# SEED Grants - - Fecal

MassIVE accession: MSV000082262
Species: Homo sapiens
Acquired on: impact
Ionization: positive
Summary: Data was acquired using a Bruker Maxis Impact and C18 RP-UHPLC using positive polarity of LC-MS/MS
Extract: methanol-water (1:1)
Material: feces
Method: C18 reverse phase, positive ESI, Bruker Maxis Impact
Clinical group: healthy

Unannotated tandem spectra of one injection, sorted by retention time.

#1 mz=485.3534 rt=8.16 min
411.331(3);471.347(4);482.287(3);482.348(3);482.411(6);483.284(3);483.386(18);485.355(100)

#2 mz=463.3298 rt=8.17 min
151.080(3);383.325(10);461.334(57);463.328(100)

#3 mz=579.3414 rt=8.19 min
117.095(3);152.998(5);162.981(7);180.994(44);181.998(2);188.998(4);199.004(10);216.993(7);219.008(8);235.005(35);236.008(5);237.058(10);244.990(25);245.995(2);263.000(100);264.005(7);281.008(2);291.068(2);293.125(2);319.064(12);331.218(2);337.071(3);375.128(5);393.139(5);449.202(10);576.413(6);576.456(2);577.395(4)

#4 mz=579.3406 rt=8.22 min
145.007(2);152.998(7);162.983(7);180.993(48);181.998(2);188.997(2);191.013(3);199.004(8);216.995(9);219.010(8);235.005(33);236.008(3);237.057(8);244.990(17);245.993(2);263.001(100);264.004(10);275.074(3);281.011(4);291.068(3);293.120(2);319.064(12);337.075(3);375.128(4);393.139(4);449.203(8);576.402(3);577.413(2)

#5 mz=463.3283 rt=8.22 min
137.098(4);139.079(5);149.101(7);149.134(5);163.114(13);163.152(5);165.094(76);166.098(8);173.102(5);177.094(15);179.113(5);191.111(9);192.116(5);201.134(5);203.115(11);205.126(16);219.142(8);231.144(8);345.287(6);383.320(7);384.325(5);427.368(16);428.373(11);460.335(4);461.330(36);463.330(100)

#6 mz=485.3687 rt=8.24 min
482.292(7);482.549(1);483.291(4);483.382(6);485.365(100)

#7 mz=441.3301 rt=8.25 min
107.088(3);147.122(3);175.150(3);189.098(3);285.194(4);423.334(18);439.356(4);441.328(100)

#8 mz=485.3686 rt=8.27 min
443.323(1);465.332(1);482.292(2);482.371(1);483.398(4);485.368(100)

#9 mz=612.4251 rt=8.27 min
117.092(1);265.131(1);317.180(1);337.109(1);591.379(1);609.355(3);609.419(7);609.856(1);609.922(4);610.422(2);612.427(100)

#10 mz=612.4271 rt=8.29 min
117.092(1);175.135(1);269.139(1);317.182(1);505.344(1);561.247(1);609.407(3);609.925(1);610.376(1);610.423(2);612.427(100)

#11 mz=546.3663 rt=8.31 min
101.061(4);337.110(4);471.376(4);503.314(3);505.300(4);543.358(5);543.399(19);544.392(8);544.442(6);546.369(100)

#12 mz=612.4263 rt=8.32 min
117.094(1);315.105(1);609.353(1);609.423(2);609.930(1);610.423(1);612.427(100)

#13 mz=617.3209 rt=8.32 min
179.072(7);259.041(9);269.142(19);275.035(5);289.947(5);315.103(27);316.105(4);317.180(4);331.095(7);331.961(6);351.149(4);389.178(10);393.979(10);415.979(8);455.997(9);476.006(10);477.998(19);487.182(5);540.016(48);543.246(6);558.028(20);561.254(8);613.428(12);613.933(49);614.439(38);614.934(5);615.452(15);617.321(100)

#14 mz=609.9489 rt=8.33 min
117.092(56);175.135(33);186.128(22);209.061(21);215.133(25);233.181(23);265.128(20);283.271(26);389.259(33);399.216(17);447.311(17);505.341(21);563.379(17);606.331(17);606.407(17);606.857(18);607.355(23);607.421(100);608.424(49)

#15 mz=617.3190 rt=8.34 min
167.070(6);179.071(12);259.038(13);269.141(26);275.036(6);315.103(29);316.106(5);331.099(8);331.959(5);333.113(5);351.967(5);389.177(16);393.977(10);413.983(5);415.977(7);455.997(8);476.004(10);477.997(20);540.014(39);543.243(9);558.027(16);561.252(10);613.431(9);613.930(59);614.438(30);614.930(6);615.461(17);617.318(100)

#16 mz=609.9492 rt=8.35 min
117.092(78);157.107(60);175.135(100);186.127(33);215.133(44);233.177(37);255.166(30);313.202(42);371.247(31);389.255(62);447.311(51);563.383(55);606.415(59);606.851(28);606.905(36);607.425(100);608.413(72)

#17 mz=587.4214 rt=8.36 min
87.045(2);143.034(2);171.036(2);227.095(2);245.103(1);261.130(2);317.171(1);323.146(2);379.220(4);397.225(4);411.371(2);519.276(2);535.304(5);558.026(4);583.895(2);584.330(3);584.399(3);584.436(4);584.834(3);584.904(2);585.267(1);585.446(17);585.523(1);585.890(2);587.423(100)

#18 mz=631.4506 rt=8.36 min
220.940(1);288.931(1);305.164(1);313.208(1);506.300(2);627.951(1);628.426(17);628.866(2);628.921(10);629.429(10);629.470(13);629.915(2);631.452(100)

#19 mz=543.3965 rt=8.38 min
223.062(2);251.060(1);333.241(2);337.110(1);473.297(2);499.351(2);503.273(1);505.299(2);540.311(2);540.385(2);540.803(1);541.320(1);541.418(17);543.396(100)

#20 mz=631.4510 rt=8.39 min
288.925(3);319.236(2);335.226(3);359.224(4);589.360(2);615.468(2);628.362(7);628.423(29);628.923(20);629.303(2);629.468(29);629.933(3);631.451(100)

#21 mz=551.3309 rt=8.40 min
313.211(1);384.213(2);421.194(2);437.190(1);449.260(8);450.265(3);451.273(4);452.278(1);471.369(3);472.378(2);477.255(10);478.259(3);493.251(3);495.270(4);496.268(1);507.349(1);519.309(1);549.210(1);549.315(11);549.387(2);551.329(100)

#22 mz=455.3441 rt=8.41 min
407.346(3);435.342(3);437.352(7);438.354(5);452.296(3);452.331(8);452.534(3);453.305(5);453.342(13);455.344(100)

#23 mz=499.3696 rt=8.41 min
90.979(2);158.967(3);261.120(2);483.353(2);496.354(4);496.430(2);497.298(6);497.388(8);499.370(100)

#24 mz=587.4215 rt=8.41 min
175.137(3);317.188(3);451.331(3);541.301(5);542.298(2);558.028(5);583.913(5);584.325(5);584.392(32);584.895(28);585.394(12);585.439(22);585.903(5);587.424(100)

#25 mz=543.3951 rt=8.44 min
251.061(4);540.366(19);540.870(20);541.380(14);541.415(21);543.396(100)

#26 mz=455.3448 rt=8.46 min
135.117(2);399.293(2);437.345(4);452.329(2);452.524(4);453.298(2);453.351(5);455.343(100)

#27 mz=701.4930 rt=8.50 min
226.958(2);697.973(3);698.482(3);699.405(4);699.477(5);699.980(3);701.495(100)

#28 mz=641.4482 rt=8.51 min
117.093(1);233.178(1);283.266(2);284.270(1);305.168(1);325.206(1);337.109(1);447.305(1);460.827(1);559.426(1);638.371(1);638.433(1);638.912(1);639.421(2);639.947(1);641.448(100)

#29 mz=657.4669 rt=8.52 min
581.340(2);653.940(3);654.447(5);655.445(7);657.468(100)

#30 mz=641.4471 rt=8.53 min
117.092(1);283.269(1);305.162(1);325.208(1);337.112(1);638.428(1);639.436(1);641.448(100)

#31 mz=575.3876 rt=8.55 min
101.062(6);261.115(5);337.112(6);365.143(4);572.409(7);572.889(4);573.172(4);573.324(6);573.411(13);575.388(100)

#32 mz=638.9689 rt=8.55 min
117.094(74);157.107(32);175.136(51);233.176(28);283.268(98);305.163(26);313.206(38);325.205(41);331.219(31);337.108(29);371.247(42);389.257(100);390.858(31);447.306(59);505.338(35);506.348(28);563.383(36);564.386(28);621.430(37);635.434(36);635.483(40);637.418(86)

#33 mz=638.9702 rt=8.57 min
81.032(26);117.092(78);133.089(26);157.108(35);157.124(30);175.135(52);233.180(31);283.268(100);313.201(50);337.113(61);389.258(60);390.861(24);447.302(57);487.338(24);505.345(59);563.388(32);564.397(29);621.435(37);635.454(26);636.417(29);636.505(27);637.408(60);637.448(60)

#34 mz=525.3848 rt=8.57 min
211.099(3);522.364(6);522.437(3);523.370(73);525.384(100)

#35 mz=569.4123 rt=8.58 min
158.968(5);226.957(19);240.922(4);322.875(4);390.865(4);460.822(5);566.389(7);567.382(10);567.461(8);569.409(100)

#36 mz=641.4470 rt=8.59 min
117.092(1);641.448(100)

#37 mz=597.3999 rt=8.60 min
261.132(3);574.403(6);574.899(4);575.411(2);594.337(1);594.378(2);594.407(2);595.348(3);595.433(5);595.896(1);597.402(100)

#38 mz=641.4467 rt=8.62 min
117.093(1);283.268(1);389.258(1);639.465(1);641.447(100)

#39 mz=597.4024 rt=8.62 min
261.133(5);545.377(2);574.397(5);574.906(3);575.404(2);594.388(2);595.391(3);595.426(4);595.880(2);597.401(100)

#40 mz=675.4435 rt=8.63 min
337.111(23);365.144(42);366.145(8);640.447(5);640.940(6);641.446(100);641.948(60);642.448(32);642.953(11);649.434(16);649.941(8);650.433(7);671.966(5);672.440(13);672.527(7);672.950(9);673.393(7);673.497(35);673.937(8)

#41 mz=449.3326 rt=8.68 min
447.307(8);449.331(100)

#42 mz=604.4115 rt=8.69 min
366.145(2);395.265(2);601.404(4);601.448(6);602.403(4);602.477(3);604.411(100)

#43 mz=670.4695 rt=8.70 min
99.082(1);283.266(2);284.267(1);309.283(1);365.139(1);366.147(1);667.405(3);667.487(3);667.526(7);667.910(1);667.968(1);668.405(1);668.455(2);668.520(2);668.929(1);670.469(100)

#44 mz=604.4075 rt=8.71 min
101.062(3);365.142(2);428.247(1);601.362(2);601.447(8);602.415(4);602.903(1);604.410(100)

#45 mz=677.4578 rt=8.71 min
337.111(32);338.114(7);365.143(72);366.146(5);640.441(9);641.441(8);641.947(7);674.453(9);674.497(9);675.463(40);677.457(100)

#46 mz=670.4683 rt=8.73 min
233.178(1);283.269(1);447.306(1);667.411(1);667.461(1);667.522(1);668.441(1);668.513(1);670.468(100)

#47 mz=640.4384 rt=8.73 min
255.235(2);283.267(11);284.274(3);305.166(4);311.289(2);325.201(3);335.346(2);337.118(8);390.856(2);480.821(2);590.396(3);590.887(3);591.392(2);604.419(5);636.956(2);637.372(2);637.448(8);637.503(5);637.743(2);638.080(2);638.408(3);638.459(4);638.513(3);638.927(3);640.439(100)

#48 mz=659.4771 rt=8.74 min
81.032(17);117.092(72);175.138(43);186.127(15);233.182(47);255.165(25);305.161(19);313.203(20);371.250(17);389.261(38);447.297(49);448.306(15);505.335(35);528.808(16);563.385(27);621.435(35);626.426(29);656.451(69);656.537(17);656.951(35);657.431(41);657.504(100)

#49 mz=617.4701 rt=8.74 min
125.995(1);250.923(1);287.952(1);289.947(3);291.939(1);317.179(2);331.961(2);333.949(3);351.965(1);353.957(2);354.947(1);393.941(1);393.981(6);413.988(3);415.976(4);455.995(4);457.994(2);476.001(6);477.996(11);478.991(2);540.014(29);541.013(2);557.956(1);558.026(10);614.388(1);614.486(3);615.459(14);617.470(100)

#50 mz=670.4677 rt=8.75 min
117.092(1);667.450(1);667.483(1);667.528(1);670.469(100)

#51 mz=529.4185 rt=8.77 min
526.477(7);527.382(3);527.411(3);527.476(5);529.416(100)
